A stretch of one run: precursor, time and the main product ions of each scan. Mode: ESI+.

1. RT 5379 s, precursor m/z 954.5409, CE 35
mz,intensity
936.5655,100
388.3430,90
479.5322,65
856.6985,43
877.3398,38
629.5892,36
665.7402,31
708.9312,28
581.3578,27
593.7791,26
668.7623,25
937.6696,21
684.9557,20
786.5389,17
506.2630,15
894.9436,14
514.3666,13
613.5898,12
551.5766,12
922.7154,10
780.7023,9
564.4308,7
669.6505,6

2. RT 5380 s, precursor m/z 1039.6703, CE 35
mz,intensity
520.4705,100
685.3983,36
1021.6736,33
502.5111,28
1020.5938,20
686.5881,19
623.2886,10
679.4837,6
908.4988,6
1003.7626,5
441.3887,5
907.4685,5
580.4077,4
534.6067,4
680.4620,4
810.4498,3
1002.7083,3
890.3574,3
537.4563,3
598.3014,3
581.3193,2
533.9604,2
449.3383,2
395.3310,2
467.2490,2
563.3798,2
443.3656,2
562.3264,2
678.6102,1
776.3401,1
693.4078,1
977.5336,1
572.3779,1
667.3257,1
951.9733,1
442.3701,1

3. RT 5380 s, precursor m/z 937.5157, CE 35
mz,intensity
920.5694,100
919.6833,85
808.7530,77
762.4035,53
736.2840,48
639.2418,46
592.9507,44
657.2164,43
840.7621,42
904.2861,39
520.1833,39
594.3844,35
845.2452,32
692.6183,31
921.2797,27
894.9081,27
866.6375,27
876.7940,26
906.8749,25
864.7227,23
675.3083,21
852.5110,21
564.4727,21
760.8321,19
851.4781,19
859.4767,19
892.5333,19
664.4838,18
690.5060,18
519.2960,18
481.2219,17
575.6188,17
296.2327,16
373.2411,16
524.3936,13
584.0736,12

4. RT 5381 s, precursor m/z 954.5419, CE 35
mz,intensity
936.6418,100
937.5853,42
464.7344,19
603.3657,19
909.6752,18
687.5207,15
935.6872,15
825.7626,14
682.7566,14
824.7250,13
727.6093,13
926.6080,13
686.1040,13
833.5958,12
364.1832,12
823.5649,10
742.3550,10
869.3721,10
728.2126,10
906.0316,8
676.7513,8
514.4962,8
286.8658,8
292.1890,7
922.6187,7
917.6963,6
822.0529,6
899.6793,6
689.7369,5
612.2941,5
820.4999,4
597.5292,4
826.7861,4
738.4776,4
841.8398,4
908.1011,3

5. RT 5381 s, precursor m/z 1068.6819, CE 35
mz,intensity
1050.5498,100
824.6708,48
994.7617,37
804.8444,29
1004.8372,23
743.9700,22
723.4757,20
629.4919,20
520.2347,18
990.7411,17
1023.3584,17
441.3134,15
919.4457,12
967.7854,12
955.2772,11
607.2009,11
606.3459,11
625.5973,7
373.2886,7
1030.3635,7

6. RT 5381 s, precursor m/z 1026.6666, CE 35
mz,intensity
454.8090,100
1010.2391,94
578.5892,66
943.9094,60
584.1847,59
705.5656,59
940.2466,56
968.4689,54
964.2122,42
993.7510,40
852.7661,39
969.4445,38
978.7629,34
830.5068,27
714.9313,27
663.2070,19
701.5263,15
686.0516,14
342.0580,9

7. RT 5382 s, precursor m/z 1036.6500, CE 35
mz,intensity
676.9955,100
685.1929,99
797.9847,95
935.6511,52
774.8691,41
854.9203,40
667.2129,32
1018.8342,27
552.2324,26
352.2461,25
995.4294,23
972.4490,21
859.1022,18
876.9342,16
701.9632,14
536.5632,13
992.6886,11
368.0170,9
730.6821,9
663.6296,7

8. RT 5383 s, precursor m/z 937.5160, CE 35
mz,intensity
409.4172,100
783.5157,90
734.8038,90
508.0258,89
894.8676,87
836.5096,80
808.4785,55
875.5892,49
835.0122,49
765.4546,43
833.5446,25
921.4918,24
736.6479,23
919.9237,19
520.3547,19

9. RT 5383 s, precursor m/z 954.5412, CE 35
mz,intensity
742.7653,100
936.9639,71
441.3564,56
937.9476,52
792.7341,49
907.7223,41
731.8149,39
524.2646,39
676.6127,37
709.5145,34
910.6135,32
593.5501,31
871.6620,31
804.6348,30
509.5603,30
889.8434,27
752.1834,26
825.6257,24
686.2815,23
296.9301,23
838.8857,21
853.2285,20
653.4335,18
905.3035,18
722.3366,18
647.8054,17
778.2971,16
755.6546,16
675.6430,15
555.8124,14
781.0345,14
840.5250,13
471.9994,13
513.3833,12
629.2286,12
282.0367,11

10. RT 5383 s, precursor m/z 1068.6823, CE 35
mz,intensity
1050.7505,100
908.9149,97
685.5059,95
1051.7849,91
877.6440,83
862.8413,67
502.3581,64
495.0389,47
766.0446,47
1009.7979,39
763.6187,38
856.6218,26
551.3722,25
709.4121,19

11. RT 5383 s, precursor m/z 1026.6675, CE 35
mz,intensity
1010.7262,100
996.1998,29
520.4476,24
907.0564,24
457.5217,20
608.1827,20
992.9208,19
868.9923,17
908.8190,17
670.3286,17
818.0593,16
685.4644,16
338.1324,15
887.8374,14
943.3561,12
385.3600,12
835.5908,10
969.3555,10
804.2933,9
914.8259,9
709.6058,8
728.4056,8
946.7502,8
816.2999,7
496.4355,7
719.5831,6
741.7926,6
899.0725,5
941.4786,5
828.7520,4
753.7675,4

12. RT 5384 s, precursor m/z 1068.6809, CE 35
mz,intensity
685.7032,100
876.4408,64
1050.8489,46
517.0648,30
519.2379,30
726.7574,24
391.0560,22
879.6279,22
413.4213,22
948.7734,21
823.8575,16
1049.2480,15
1004.7720,13
937.4215,13
898.8328,13
1008.9116,12
315.7520,11
778.3198,9
806.5342,8

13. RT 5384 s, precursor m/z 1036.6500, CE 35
mz,intensity
677.5204,100
904.8704,62
885.5851,46
1018.6660,45
859.8081,38
731.7740,32
566.3607,30
671.4116,24
465.1870,19
694.8705,19
559.7062,12
681.7655,11
695.6311,9

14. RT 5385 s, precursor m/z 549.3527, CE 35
mz,intensity
368.1772,100
182.0813,4
514.1484,3
521.7131,3
520.6568,3
531.4214,2
376.8889,2
331.2485,2
443.0218,2
510.7822,2
538.7535,1
364.1220,1
532.5791,1

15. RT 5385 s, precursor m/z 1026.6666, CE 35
mz,intensity
1010.5867,100
774.9332,67
331.6517,66
1016.7233,58
687.7720,52
524.7031,38
999.0063,35
747.1672,34
961.0876,34
992.7565,29
510.6047,23
957.2732,22
692.8218,20
490.4274,20
953.8501,18
996.3108,18
862.7435,17
866.7108,15

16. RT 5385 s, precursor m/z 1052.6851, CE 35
mz,intensity
685.5080,100
1034.6156,99
921.4734,25
1016.5962,21
903.4696,14
594.3323,14
824.6140,10
667.5510,9
939.5374,9
441.1051,9
693.3998,8
807.8165,8
937.5244,7
572.4486,6
612.5283,6
576.2939,5
554.4320,5
675.3328,5
526.1782,4
709.5873,4
725.4635,4
350.2436,4
822.6471,4
893.8252,4
481.2214,4
536.0300,3
711.6338,3
838.6660,3
876.6400,3
826.6946,3
806.7407,3
998.4736,3
710.9722,3
875.4058,3
395.2493,3
1024.2815,3

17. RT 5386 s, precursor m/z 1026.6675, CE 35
mz,intensity
1008.5750,100
685.4932,68
669.4608,56
572.3676,43
507.7606,38
520.2273,36
989.7656,28
666.3353,27
672.5099,27
536.3463,25
908.3512,24
1007.7318,23
895.8705,22
820.7406,20
1011.5813,19
746.5080,19
458.6913,19
491.5234,18
910.9965,17
964.2816,17
523.3685,17
797.4492,15
925.5938,14
927.2656,13
732.6454,12
568.2664,11
855.7969,11
330.8660,10
880.4258,10
571.1514,8
699.2092,8
658.5276,8
734.3754,8
566.5095,7
776.1352,7
796.1185,7

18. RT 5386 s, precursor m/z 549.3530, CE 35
mz,intensity
368.1942,100
182.0642,10
540.8088,5
531.2157,5
340.0177,3
521.6120,2
539.2505,2
164.9116,2
492.4702,2
520.4321,2
502.5452,1
503.3221,1
540.1631,1

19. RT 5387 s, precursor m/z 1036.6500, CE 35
mz,intensity
677.4247,100
685.7210,61
997.7185,57
1018.3552,54
703.3120,46
508.0435,44
905.5493,30
850.0822,28
1019.0288,25
576.9486,24
774.2686,23
817.7468,22
348.9889,19
380.2051,19
667.6168,18
325.2891,13
1000.9919,12
944.8835,11
570.0005,9
465.1597,8
526.4559,8

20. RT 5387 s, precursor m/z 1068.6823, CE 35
mz,intensity
473.1136,100
693.1027,91
825.4114,91
859.6818,89
956.2534,87
981.0846,82
1041.5120,78
686.7194,68
824.5753,68
851.6523,50
826.4906,36
287.3226,34

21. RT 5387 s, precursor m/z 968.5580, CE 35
mz,intensity
626.6470,100
686.8125,75
808.9504,64
950.7896,50
936.9913,48
919.0266,48
330.8881,40
837.8576,35
526.3171,34
322.1693,31
313.3337,30
591.2064,28
431.3271,27
836.5117,25
447.5374,23
835.8110,23
685.4779,22
439.3396,22
853.2548,21
931.6298,21
570.8817,19
841.3368,19
854.2668,18
508.1993,16
932.3824,16
898.4244,16
471.5663,13
949.4622,12
668.5106,11
490.8972,11
613.6479,9
737.5396,8
443.2328,7

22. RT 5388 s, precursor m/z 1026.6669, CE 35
mz,intensity
1008.7097,100
685.4792,69
1007.6836,61
672.3403,52
316.2571,48
912.7300,46
670.2258,41
667.5691,38
698.1998,34
1007.0206,29
983.3663,24
570.3701,24
670.8427,23
837.6166,23
967.6302,22
964.7782,21
571.3433,20
813.5846,20
554.4640,19
687.1276,19
671.4479,19
485.2239,16
817.5665,16
757.5730,14
550.3439,12
536.4198,12
763.9377,11
991.0618,11
552.2937,10
877.1776,10
895.7173,10
596.1428,9
797.9408,9
553.2324,9
673.3789,9
649.5057,8

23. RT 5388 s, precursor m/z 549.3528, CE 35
mz,intensity
368.1791,100
182.0495,5
531.2138,4
339.9802,4
520.4686,2

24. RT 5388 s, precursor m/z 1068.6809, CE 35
mz,intensity
710.4056,100
938.7319,91
892.0874,63
976.1541,62
995.7592,54
824.4299,53
592.6449,51
992.0138,50
441.5291,50
825.6677,49
857.9100,48
911.5999,42
954.0840,42
521.3641,33
727.5151,22
1026.0298,19
880.2773,18
733.4648,15
633.0857,14
304.1754,14
767.8178,8

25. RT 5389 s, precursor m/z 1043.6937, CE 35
mz,intensity
1025.4041,100
979.4658,74
779.0492,64
665.4000,42
1007.5266,36
560.5493,32
698.4445,24
878.0309,22
457.2692,22
540.4620,21
705.8755,21
719.4648,21
716.4323,20
328.2303,18
521.3380,17
688.0853,17
798.8318,17
589.2966,17
475.4255,16
520.3866,15
505.4034,14
1015.5515,14
1018.9142,13
605.5305,12
713.7405,9
943.5515,9
886.8875,8
884.1354,8
996.9585,7
534.8214,7

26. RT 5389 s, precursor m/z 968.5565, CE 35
mz,intensity
686.7341,100
687.5293,91
949.6199,82
685.7941,79
950.7009,75
836.6255,65
854.3829,47
711.9915,45
723.5286,38
442.6506,38
626.2617,37
330.6982,32
441.2090,31
919.2071,29
625.3809,28
508.3964,27
527.4214,27
608.4561,25
300.1365,25
641.5252,22
808.6140,22
807.5767,22
509.2415,22
855.5056,20
526.7671,20
916.3776,18
424.5121,17
737.4608,17
705.5783,17
439.4150,15
740.5797,15
622.1356,15
722.8282,15
936.9547,13
367.4334,12
696.5988,12

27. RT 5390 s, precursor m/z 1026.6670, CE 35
mz,intensity
685.5804,100
1008.6497,61
764.7810,43
964.7400,42
895.5060,41
792.3771,40
1007.6027,35
687.2999,26
413.2369,24
910.6748,21
581.3075,20
671.4183,19
489.1567,17
667.3002,17
881.9681,15
568.5126,14
727.9160,13
643.6424,13
894.7128,13
782.0607,12
655.2891,11
672.7841,11
963.2703,10
765.5622,9
550.7596,8
567.5994,8
689.0099,8
657.5850,7
329.0205,7
784.8328,6
911.4436,6
876.7170,5
456.2193,4

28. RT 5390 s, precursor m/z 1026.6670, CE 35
mz,intensity
735.7049,100
1009.8267,86
1008.6230,58
815.5999,53
733.7982,42
671.4948,37
601.3588,33
965.8962,26
783.7330,24
636.7327,23
765.4514,23
683.4641,21
667.2338,17
321.1765,17
502.4762,16
962.6694,15
556.4248,12
710.6982,10
460.3346,9
819.6460,8
407.6885,8
566.4724,8
896.5302,7

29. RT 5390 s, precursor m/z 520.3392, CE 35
mz,intensity
504.5198,100
503.4800,29
184.0590,10
185.0963,5
502.4442,4
186.0262,4
337.3989,1

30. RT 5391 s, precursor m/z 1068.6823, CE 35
mz,intensity
1051.8630,100
670.6192,92
727.2473,88
441.3762,84
633.4228,72
951.4924,66
919.9901,50
1050.9589,45
766.4566,36
843.5892,35
525.0137,30
791.6484,26
857.7465,24
899.6261,23
911.6619,17
907.4526,12

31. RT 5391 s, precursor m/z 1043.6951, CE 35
mz,intensity
1025.5715,100
956.7655,27
706.4677,25
475.3001,20
522.4266,19
720.4260,18
930.5834,17
979.5046,17
678.4944,15
1034.2087,15
716.3915,14
454.8354,13
1026.6608,12
550.6149,11
1007.6744,11
627.7385,11
693.8735,11
535.6794,10
331.1658,10
911.5315,10
850.2056,9
719.3290,9
588.3207,9
789.5332,9
505.3325,8
912.6401,8
422.1436,8
491.2663,6
960.6257,6
542.1434,5
687.9676,5
955.9106,5
362.3746,5
504.1104,4
580.4834,4
765.4054,4

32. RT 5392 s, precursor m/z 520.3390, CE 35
mz,intensity
502.4329,100
184.0598,16

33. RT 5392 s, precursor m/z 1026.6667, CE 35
mz,intensity
686.5306,100
1008.8188,83
636.6531,76
572.1100,22

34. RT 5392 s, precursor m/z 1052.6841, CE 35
mz,intensity
685.4748,100
1035.6815,99
1034.5485,54
686.4363,43
1017.5620,25
594.3077,25
922.5529,21
921.5568,18
1016.5835,14
693.2939,12
940.7802,12
894.4186,12
808.8950,11
1025.6956,10
886.4802,10
558.3066,9
694.4239,8
667.5479,7
481.2291,7
825.8267,7
791.3664,7
463.1987,7
711.4371,7
841.5699,6
807.5485,6
939.7097,6
809.6161,6
676.6113,6
675.5212,6
456.1284,6
554.4270,5
595.5923,5
802.4578,5
904.4973,5
919.3176,5
395.4738,4

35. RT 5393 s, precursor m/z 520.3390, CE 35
mz,intensity
504.4871,100
503.5746,40
183.9952,12
185.1074,5
502.4565,4
186.1550,3

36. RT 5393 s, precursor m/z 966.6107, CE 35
mz,intensity
685.4971,100
948.6091,33
835.4721,23
853.4178,19
625.2626,10
667.5975,8
526.3036,8
554.2782,7
395.2075,7
807.2783,6
508.2236,6
738.4542,6
607.3810,5
722.4927,5
441.3508,4
536.2734,4
817.3782,4
938.5115,4
930.4415,4
736.6456,3
740.4877,2
572.3809,2
474.5356,2
413.1797,2
921.5856,2
947.9708,2
627.4788,2
431.3439,2
570.5505,2
808.3471,1
621.5176,1
623.3719,1
655.5295,1
851.5808,1
639.5504,1
720.4813,1

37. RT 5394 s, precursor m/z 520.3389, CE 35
mz,intensity
502.4078,100
184.0779,17

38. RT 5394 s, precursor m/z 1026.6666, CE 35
mz,intensity
931.7355,100
854.7418,75
1008.7805,75
798.8004,63
673.5536,54
815.3906,50
1010.7190,49
933.7725,46
669.2364,42
1009.8226,41
721.3134,34
968.4412,27
575.4452,26
581.2307,23
685.9348,20
707.0248,20
607.2112,14
992.0526,14
821.9933,13
1007.9602,11

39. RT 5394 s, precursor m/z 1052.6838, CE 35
mz,intensity
1035.6874,100
685.4885,81
686.5152,80
1034.6302,44
921.6166,21
594.3409,15
922.5817,13
1025.8247,13
904.5590,12
668.5964,12
554.2850,9
693.2328,9
694.3990,9
1017.6173,9
808.6317,9
824.5304,9
894.6074,8
576.2562,7
903.7538,7
441.3083,7
1016.4215,7
939.6549,6
536.0732,6
612.4282,5
938.6639,5
481.1710,5
595.4594,5
613.5048,5
368.2067,5
791.6049,5
1007.0154,4
936.6672,4
937.7164,4
788.6055,4
423.2061,4
667.3372,4

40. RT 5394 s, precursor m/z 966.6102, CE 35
mz,intensity
685.4278,100
948.4675,51
835.5270,19
853.6465,15
807.5043,12
526.2826,12
625.4136,8
667.4630,8
508.1938,7
441.3342,7
554.3986,6
738.5015,6
607.3262,6
395.1200,6
722.4860,6
938.5371,4
536.3646,4
817.3928,3
423.1853,3
740.3771,2
851.4519,2
572.3760,2
589.3741,2
649.2968,2
704.3660,2
930.4960,2
413.1911,2
789.3803,2
455.0453,2
833.3926,2
639.2481,1
736.3773,1
621.4497,1
867.3061,1
623.2584,1
754.3336,1

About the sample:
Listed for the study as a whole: food metagenome, blank sample
Acquired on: LTQ-FT (Thermo Fisher Scientific)
Sample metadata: food: Natto; organism: food metagenome
Title: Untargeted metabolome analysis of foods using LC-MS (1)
